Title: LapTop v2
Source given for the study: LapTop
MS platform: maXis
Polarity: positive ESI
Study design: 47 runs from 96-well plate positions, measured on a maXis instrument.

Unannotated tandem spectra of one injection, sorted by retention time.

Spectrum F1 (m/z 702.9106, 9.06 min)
417.224:100 226.951:87 699.526:47 419.236:40 447.266:28 700.530:28 698.987:18 399.210:17 362.929:16 347.218:16 664.937:16 172.115:15 197.985:14 213.011:14 701.210:14 699.992:14 667.755:14 682.120:14 683.442:14 418.224:13 671.671:13 157.002:13

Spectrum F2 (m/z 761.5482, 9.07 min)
727.513:100 728.007:98 728.506:36 761.552:30 759.565:25 757.571:21 729.010:19 758.578:16 226.947:11 420.890:11 735.802:11 735.456:10 265.956:9 726.991:9 758.524:9 716.463:9 728.184:8 158.962:8 469.916:8 590.698:8 669.416:8 725.214:8

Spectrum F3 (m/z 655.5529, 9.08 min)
653.516:100 403.245:82 529.237:62 197.979:60 591.462:59 538.366:58 323.217:56 177.166:55 373.222:55 171.110:53 215.068:53 259.118:53 401.231:53 521.252:53 107.083:51 195.072:51 637.459:51 209.119:49 650.489:49 268.162:48 551.881:48 226.970:47

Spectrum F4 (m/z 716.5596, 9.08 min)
713.490:100 713.540:96 712.982:90 173.150:71 713.990:70 214.150:69 714.538:68 397.279:53 715.041:53 714.134:50 226.952:48 231.197:45 646.451:45 691.458:40 714.463:36 681.187:36 684.487:36 695.823:36 115.126:35 457.270:35 700.437:35 233.204:34

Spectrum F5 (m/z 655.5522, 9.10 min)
653.467:100 225.103:94 226.953:84 182.089:65 315.192:63 403.273:63 609.771:61 61.065:58 311.328:58 321.237:58 383.223:57 625.204:57 228.957:54 371.238:54 170.105:53 158.966:52 556.034:52 624.459:52 140.965:51 164.924:51 373.183:51 616.987:51

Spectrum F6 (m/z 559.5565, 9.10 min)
253.912:100 244.992:98 557.925:98 158.965:89 345.250:84 233.119:82 217.026:81 123.038:79 205.079:79 226.950:72 427.137:72 557.385:72 333.160:70 254.067:68 557.444:67 557.479:67 517.383:65 48.905:63 502.421:63 261.117:61 459.391:60 277.050:58

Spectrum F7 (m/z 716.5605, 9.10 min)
714.541:100 713.549:94 714.527:82 712.486:75 712.989:70 713.508:65 226.956:63 715.030:62 185.139:56 173.152:55 311.009:51 214.163:47 543.375:41 401.229:39 695.059:39 158.961:38 362.932:37 561.397:37 702.455:36 714.966:35 243.176:35 647.490:34

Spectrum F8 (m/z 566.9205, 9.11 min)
226.950:100 564.425:37 158.962:31 565.101:23 315.199:20 527.291:19 250.252:18 563.864:17 272.028:16 141.054:16 227.089:16 228.178:16 122.861:15 377.039:15 90.978:15 309.083:15 373.241:15 129.991:14 160.969:14 193.113:14 329.209:14 409.302:14

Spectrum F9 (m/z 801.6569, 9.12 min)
158.968:100 226.952:97 799.614:84 545.356:61 487.319:55 784.391:52 798.582:50 487.363:50 546.358:47 780.861:47 780.522:46 543.325:46 362.925:45 641.423:44 567.444:42 698.019:42 265.967:40 313.202:40 499.262:40 798.867:39 253.104:38 309.135:38

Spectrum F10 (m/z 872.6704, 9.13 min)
430.911:100 226.951:74 869.642:63 870.655:58 869.209:34 870.222:33 870.506:33 868.635:32 362.924:31 822.837:30 566.884:28 641.141:28 714.565:27 129.986:27 270.970:26 314.183:26 870.764:26 846.234:25 846.564:25 150.069:25 518.451:25 828.220:25

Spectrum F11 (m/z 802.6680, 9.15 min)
799.575:100 226.948:85 780.184:72 800.635:53 782.272:48 800.558:48 798.849:46 800.206:45 158.964:39 781.165:39 780.857:38 265.972:37 401.932:36 798.548:31 219.067:31 348.695:30 362.924:28 784.199:27 798.793:27 628.105:26 784.771:25 476.197:24

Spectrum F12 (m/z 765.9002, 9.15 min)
728.511:100 226.951:84 727.503:71 728.008:48 763.528:36 362.926:30 763.571:29 763.850:25 729.009:24 158.962:24 485.286:23 634.455:21 764.188:21 559.363:21 729.521:20 762.562:19 763.146:19 764.009:18 762.515:16 729.456:15 487.298:15 498.894:14

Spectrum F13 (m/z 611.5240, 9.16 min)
609.411:100 609.743:97 604.030:24 608.922:22 200.959:22 425.306:20 609.963:20 609.473:18 211.137:17 429.503:17 453.667:17 182.156:17 326.048:17 121.099:17 584.393:16 217.070:16 259.753:16 329.197:16 469.327:16 538.366:16 133.108:15 236.987:15

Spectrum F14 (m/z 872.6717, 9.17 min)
430.912:100 362.927:95 870.624:81 869.617:79 265.961:68 869.638:67 226.953:61 870.647:58 869.766:48 598.388:44 797.176:43 158.963:42 834.537:40 469.927:39 583.889:38 812.863:38 337.099:37 837.014:37 817.960:36 319.195:34 381.927:34 783.864:34

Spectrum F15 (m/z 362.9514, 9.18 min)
158.963:100 226.949:65 243.096:26 348.152:26 295.184:25 58.019:22 361.231:22 361.280:19 150.020:19 211.973:19 247.742:19 360.361:18 193.000:18 201.015:18 326.924:18 361.203:18 90.984:17 329.201:17 216.008:17 252.115:16 360.236:16 332.199:15

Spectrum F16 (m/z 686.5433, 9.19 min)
401.231:100 402.234:14 403.245:8 226.951:8 683.482:6 621.454:5 404.241:5 302.759:4 684.981:4 295.186:4 317.170:4 431.284:4 263.222:4 485.327:4 675.418:4 309.232:4 682.943:3 345.179:3 366.193:3 643.398:3 399.869:3 589.374:3

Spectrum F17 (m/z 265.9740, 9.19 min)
249.146:100 231.851:73 168.204:58 241.846:57 129.985:56 190.804:55 199.033:50 239.880:49 134.892:44 250.154:44 109.105:42 198.996:41 219.871:38 130.986:37 129.911:36 264.181:36 98.907:33 114.949:33 182.000:30 197.110:30 242.189:27 223.974:25

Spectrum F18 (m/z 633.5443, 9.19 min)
226.951:100 631.491:28 158.964:27 318.182:26 375.245:25 631.448:23 347.222:20 610.115:14 609.737:14 631.601:14 609.408:13 235.087:13 581.901:13 151.970:12 226.996:12 365.148:12 589.396:12 630.467:12 281.289:12 181.944:12 563.508:12 527.354:12

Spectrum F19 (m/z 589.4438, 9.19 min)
226.964:100 275.156:91 587.461:87 587.548:87 209.085:83 320.260:82 158.972:78 569.372:77 214.054:70 346.932:67 348.181:67 347.210:65 587.643:65 466.791:60 538.057:60 569.638:60 240.999:59 587.238:59 314.271:58 459.347:58 249.154:56 315.187:56

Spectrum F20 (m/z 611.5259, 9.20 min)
609.743:100 609.415:71 329.209:25 609.469:25 337.274:20 590.084:20 180.148:20 562.371:20 158.964:18 299.173:18 267.157:18 159.117:17 590.405:17 302.174:16 425.269:16 460.298:16 505.335:16 180.103:15 330.233:15 609.814:15 609.943:15 200.956:15

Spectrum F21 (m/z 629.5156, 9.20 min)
317.171:100 347.215:29 609.746:27 627.446:26 627.667:24 609.406:20 345.211:17 317.216:17 612.347:15 375.246:15 226.955:15 626.495:15 318.170:15 610.082:14 348.226:14 604.724:14 191.032:13 278.027:12 627.381:12 627.911:12 523.356:12 626.907:12

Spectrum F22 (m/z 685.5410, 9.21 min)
401.230:100 402.235:20 226.949:9 403.243:8 683.502:6 265.966:6 646.464:6 270.977:5 385.359:5 603.449:5 641.690:5 683.656:4 341.017:4 158.961:4 357.298:4 431.282:4 123.048:4 156.097:4 649.681:4 363.201:4 535.841:4 135.078:4

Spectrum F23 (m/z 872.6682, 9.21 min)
869.636:100 226.950:87 870.630:60 401.938:44 848.862:40 566.900:38 362.921:37 816.273:32 868.629:32 741.862:30 129.988:30 788.961:29 696.979:28 831.977:28 376.961:27 851.193:27 563.448:26 868.592:26 217.120:26 265.960:25 857.080:25 252.137:25

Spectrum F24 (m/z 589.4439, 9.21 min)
587.458:100 207.134:66 586.438:56 586.896:55 585.717:49 173.022:46 587.552:45 389.311:38 234.116:38 277.149:36 309.320:35 217.073:35 323.196:35 569.406:35 129.987:34 333.200:34 182.142:32 158.970:32 200.818:32 363.239:32 552.896:32 263.010:31

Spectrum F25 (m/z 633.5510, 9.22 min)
226.952:100 631.486:54 317.176:31 158.968:26 630.482:24 318.184:21 553.368:19 375.250:16 321.240:15 623.400:15 504.375:13 331.228:13 609.423:13 611.098:13 263.000:13 504.179:13 271.144:13 313.274:12 97.106:12 265.959:12 560.351:12 73.079:12

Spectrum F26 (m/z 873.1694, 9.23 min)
226.954:100 871.623:42 870.641:42 869.578:41 362.920:38 869.638:33 158.965:30 869.656:29 869.302:28 869.591:27 265.964:27 871.078:27 430.911:24 827.835:22 808.049:21 706.936:19 469.920:18 853.788:18 848.222:18 815.772:18 870.080:17 559.527:17

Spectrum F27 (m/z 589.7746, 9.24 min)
587.451:100 521.416:90 261.150:88 587.540:71 368.954:55 347.244:50 520.463:46 177.126:44 586.164:43 123.079:43 309.334:42 584.884:42 532.155:41 416.997:40 203.008:40 313.263:39 334.228:39 130.990:38 304.169:38 412.991:38 155.033:36 289.178:36

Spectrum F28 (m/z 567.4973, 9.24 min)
226.949:100 158.962:80 329.251:31 505.255:20 197.982:17 227.950:17 243.128:17 251.127:17 558.427:17 263.151:16 321.151:16 311.317:16 242.180:15 485.358:15 211.146:15 219.064:15 389.920:15 160.964:14 556.070:14 184.885:14 269.208:14 499.372:14

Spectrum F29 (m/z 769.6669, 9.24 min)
226.952:100 362.924:46 767.538:35 498.895:21 430.918:19 766.998:18 765.514:17 633.524:16 227.960:16 603.326:16 766.173:16 767.688:15 767.884:14 766.512:14 750.838:14 167.004:13 265.962:13 758.709:13 513.320:13 634.879:13 158.960:12 334.974:12

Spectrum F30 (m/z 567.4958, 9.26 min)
158.964:100 90.982:80 294.939:62 565.414:59 301.214:58 227.951:51 293.254:49 317.186:49 84.095:45 106.067:45 153.164:45 313.239:45 329.208:43 521.212:43 565.474:43 273.326:42 226.952:41 500.146:38 329.238:37 362.929:37 287.163:36 427.211:35

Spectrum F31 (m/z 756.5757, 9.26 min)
754.479:100 754.164:91 736.481:88 365.141:78 226.951:74 736.165:72 752.546:64 754.577:63 265.960:52 754.512:52 712.375:50 728.008:50 689.515:47 559.273:45 719.956:45 739.011:45 285.864:44 618.391:44 736.267:44 727.516:43 738.022:43 362.917:41

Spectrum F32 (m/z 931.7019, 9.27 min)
929.667:100 226.955:63 927.705:52 928.664:46 928.835:35 158.963:33 362.924:32 908.568:31 862.605:26 913.730:26 929.919:26 461.233:25 929.301:23 401.251:22 135.158:22 685.560:22 175.092:21 219.223:21 801.596:21 908.292:21 737.719:21 293.230:20

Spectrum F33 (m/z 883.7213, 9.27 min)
226.952:100 879.656:51 880.612:50 880.901:49 881.649:43 881.720:43 339.044:34 865.642:33 362.923:31 425.187:31 865.804:31 739.500:29 841.855:29 857.890:29 420.901:29 863.608:29 359.844:28 296.173:27 473.373:27 158.965:26 475.253:26 578.874:26

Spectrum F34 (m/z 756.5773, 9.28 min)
754.137:100 226.953:80 753.578:80 736.492:74 754.483:56 754.827:55 753.511:47 753.830:46 753.464:44 754.731:44 754.034:43 365.132:40 736.149:39 403.245:38 752.490:37 719.472:37 621.433:36 158.961:34 722.203:34 720.985:33 728.004:33 754.582:33

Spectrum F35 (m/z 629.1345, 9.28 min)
317.178:100 625.504:97 626.502:80 226.954:58 627.445:55 345.206:52 625.420:47 626.294:43 319.229:43 625.582:42 321.704:41 627.497:40 585.539:38 613.737:37 623.659:37 626.745:37 252.889:36 360.867:36 313.262:35 561.284:34 593.355:34 602.726:34

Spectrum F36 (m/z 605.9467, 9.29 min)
603.463:100 226.954:77 347.219:59 265.965:50 604.396:39 158.962:34 401.937:30 604.071:28 129.988:22 603.395:22 604.309:18 221.973:16 481.333:16 574.886:16 130.009:15 348.221:15 602.931:15 603.944:15 187.860:15 469.935:15 578.362:14 197.974:14

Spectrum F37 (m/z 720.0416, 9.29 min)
226.948:100 717.544:82 265.960:80 718.525:56 717.995:43 657.217:37 717.523:37 716.521:37 431.278:34 158.969:33 707.751:32 715.922:32 589.071:31 717.119:31 698.986:31 302.721:30 707.661:30 398.293:29 686.925:29 708.053:29 413.250:28 696.942:28

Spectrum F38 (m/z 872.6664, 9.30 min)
226.951:100 265.962:55 362.924:53 848.555:46 870.578:45 870.663:43 850.543:38 869.628:34 498.902:32 871.084:30 850.862:28 67.978:28 801.027:27 323.997:26 294.937:25 829.203:25 566.877:24 705.483:24 792.518:24 825.508:24 741.885:23 868.289:23

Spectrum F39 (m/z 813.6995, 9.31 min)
811.594:100 811.571:68 265.956:55 226.951:52 812.120:49 810.558:48 401.940:46 769.486:45 810.591:43 809.548:43 333.947:41 751.431:37 406.935:36 810.241:36 726.988:34 810.493:34 793.771:34 801.027:34 785.207:33 742.485:33 221.976:32 679.958:32

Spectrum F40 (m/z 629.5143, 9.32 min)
317.173:100 318.176:18 347.219:15 362.187:9 626.472:8 147.117:7 313.202:6 347.026:6 195.098:6 314.204:6 481.280:6 177.156:6 230.111:6 517.320:6 609.743:5 627.453:5 122.054:5 343.180:5 139.070:5 165.090:5 197.116:5 375.157:5

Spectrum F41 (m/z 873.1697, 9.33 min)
226.953:100 870.653:55 871.632:53 869.630:45 265.960:39 870.095:36 362.921:33 871.515:33 294.938:33 158.963:32 401.945:27 430.912:27 870.595:27 498.904:26 129.989:25 469.931:24 871.107:24 566.870:23 824.527:22 730.199:22 634.885:21 214.159:20

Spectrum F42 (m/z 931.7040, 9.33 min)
929.668:100 928.644:60 226.952:51 928.730:38 265.963:38 352.888:34 866.673:30 927.725:30 906.919:30 867.675:28 735.527:22 905.957:22 929.117:20 909.644:20 886.248:19 828.191:19 362.927:18 271.016:18 908.606:18 233.174:17 469.931:17 158.965:17

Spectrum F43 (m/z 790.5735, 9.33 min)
757.030:100 756.531:81 757.528:31 226.952:29 788.574:22 758.040:22 786.552:21 787.570:17 764.533:16 758.521:14 758.085:13 787.869:12 158.961:12 265.958:12 768.851:12 788.092:11 751.503:10 779.505:10 785.921:10 786.503:9 758.283:9 769.142:9

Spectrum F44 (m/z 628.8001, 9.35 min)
317.173:100 347.221:24 625.487:24 626.501:20 318.177:20 345.204:11 217.076:10 319.174:10 626.641:10 375.252:9 132.992:9 346.259:9 226.949:8 626.920:8 189.092:7 625.613:7 603.753:7 610.200:7 612.112:7 610.387:7 623.659:7 262.926:6

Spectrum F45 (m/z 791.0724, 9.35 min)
756.529:100 757.030:67 758.040:32 226.951:29 757.530:26 787.575:21 787.565:19 789.520:13 362.931:12 788.582:12 227.947:11 756.026:11 788.052:10 758.523:10 772.168:9 296.988:9 743.690:9 776.238:8 774.247:8 651.719:8 750.386:7 237.013:7

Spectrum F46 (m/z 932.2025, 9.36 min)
866.660:100 929.675:76 792.595:66 867.679:59 930.691:58 930.646:57 793.595:56 226.953:54 362.922:40 928.647:39 894.110:34 928.714:34 430.911:33 913.047:32 927.633:29 706.134:28 891.929:27 234.232:26 304.970:26 868.291:26 514.357:25 587.582:25

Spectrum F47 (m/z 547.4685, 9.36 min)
263.162:100 264.172:22 512.334:13 321.251:13 164.919:12 138.979:12 230.144:12 236.988:12 159.125:11 50.049:11 336.282:11 133.104:10 319.219:10 375.196:9 531.326:8 545.464:8 150.013:7 545.401:7 205.082:7 217.129:7 525.115:6 545.366:6

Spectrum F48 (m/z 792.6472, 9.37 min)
756.531:100 757.037:63 757.532:48 758.024:32 769.499:20 226.952:15 790.789:14 758.544:11 679.472:10 790.600:10 482.305:9 541.310:9 727.547:9 788.571:9 315.083:9 214.168:9 376.321:9 746.865:8 158.961:8 246.117:8 579.358:8 431.204:8

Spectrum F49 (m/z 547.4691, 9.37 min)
263.159:100 264.166:33 545.320:15 391.316:10 123.937:9 159.115:9 265.159:9 102.882:9 259.061:8 287.143:8 380.130:8 175.113:8 283.224:8 545.440:8 362.002:7 236.239:7 133.097:7 239.991:7 261.924:7 147.083:6 221.079:6 108.139:6

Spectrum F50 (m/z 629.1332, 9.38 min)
626.509:100 317.172:83 625.498:81 627.510:67 347.217:66 627.416:47 627.110:38 605.400:36 226.947:36 318.172:34 563.460:34 616.889:34 319.231:33 382.200:31 616.399:29 626.756:29 596.329:28 559.528:27 294.232:27 414.776:26 585.299:26 438.298:26

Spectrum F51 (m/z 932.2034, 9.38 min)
792.599:100 866.670:96 929.658:90 930.681:87 867.667:60 929.166:48 794.614:44 793.602:42 928.710:42 226.953:41 527.930:40 337.099:37 928.698:37 854.551:34 430.922:33 794.692:33 868.671:32 821.264:30 265.968:30 876.206:30 927.680:30 928.631:30

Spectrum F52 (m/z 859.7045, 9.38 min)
792.595:100 793.600:71 857.682:30 794.600:25 857.639:23 857.802:13 300.180:13 482.316:13 68.982:12 226.956:12 265.960:12 603.404:12 857.478:11 249.159:11 154.069:11 258.045:11 754.491:11 765.529:11 824.835:11 200.954:10 342.197:10 800.193:10

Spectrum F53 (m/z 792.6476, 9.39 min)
757.026:100 756.529:67 757.532:65 758.030:41 377.359:17 482.321:17 376.314:15 774.508:15 482.295:13 758.524:13 515.358:13 769.156:13 483.317:12 791.031:12 790.165:12 132.943:11 541.846:11 789.555:11 127.109:11 740.205:11 759.048:11 772.735:11

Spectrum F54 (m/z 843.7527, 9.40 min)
433.345:100 434.347:25 226.946:21 841.665:18 841.625:14 158.965:14 840.670:12 129.985:11 263.096:11 435.340:10 451.351:10 529.298:9 790.212:8 839.642:8 841.260:8 452.361:8 664.625:7 840.901:7 585.348:7 278.252:7 586.355:7 811.756:7

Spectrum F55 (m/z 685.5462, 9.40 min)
401.229:100 402.234:39 683.487:13 399.206:12 403.234:7 129.983:6 311.295:5 391.216:5 287.095:5 289.175:5 683.422:5 149.140:5 678.098:5 358.020:4 431.276:4 265.961:4 361.230:4 299.037:4 604.807:4 175.113:4 215.074:4 108.912:4

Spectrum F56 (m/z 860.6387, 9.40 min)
792.594:100 793.599:89 860.649:72 857.660:56 858.669:53 226.951:43 858.575:38 814.546:36 352.899:28 517.396:24 104.996:23 794.624:22 838.217:21 175.115:20 781.366:20 454.849:19 569.216:19 715.995:19 800.177:19 575.372:19 590.708:19 857.716:19

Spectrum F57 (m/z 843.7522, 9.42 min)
433.343:100 434.348:56 226.951:25 158.962:24 129.987:19 839.654:19 451.350:18 841.596:16 756.530:15 840.719:15 840.594:14 840.661:14 436.354:14 815.039:13 218.934:11 586.346:11 841.059:11 431.330:11 757.506:11 585.338:11 719.991:11 760.078:11

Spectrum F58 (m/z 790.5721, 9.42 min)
756.528:100 757.027:74 757.532:48 758.031:26 226.951:17 758.532:16 787.573:15 787.875:15 788.541:10 216.922:10 362.928:9 788.647:9 787.999:8 750.906:7 786.555:7 265.961:7 788.867:7 788.080:7 764.900:6 788.577:6 756.669:6 352.895:6

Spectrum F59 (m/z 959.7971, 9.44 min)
226.951:100 265.967:56 430.923:47 931.650:41 932.161:40 490.352:34 792.584:34 767.840:33 957.694:33 545.007:32 486.910:30 537.903:30 350.955:29 682.792:29 927.884:28 120.946:28 363.925:28 693.549:28 700.510:28 185.984:27 645.422:27 284.852:27

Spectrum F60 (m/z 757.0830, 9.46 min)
226.953:100 754.487:94 753.497:67 753.698:59 362.930:56 755.550:55 753.848:54 755.225:49 755.000:41 739.524:37 158.966:34 265.966:33 753.208:32 754.180:31 678.709:31 709.603:30 667.627:30 744.695:30 724.979:29 753.568:29 754.250:29 642.631:28
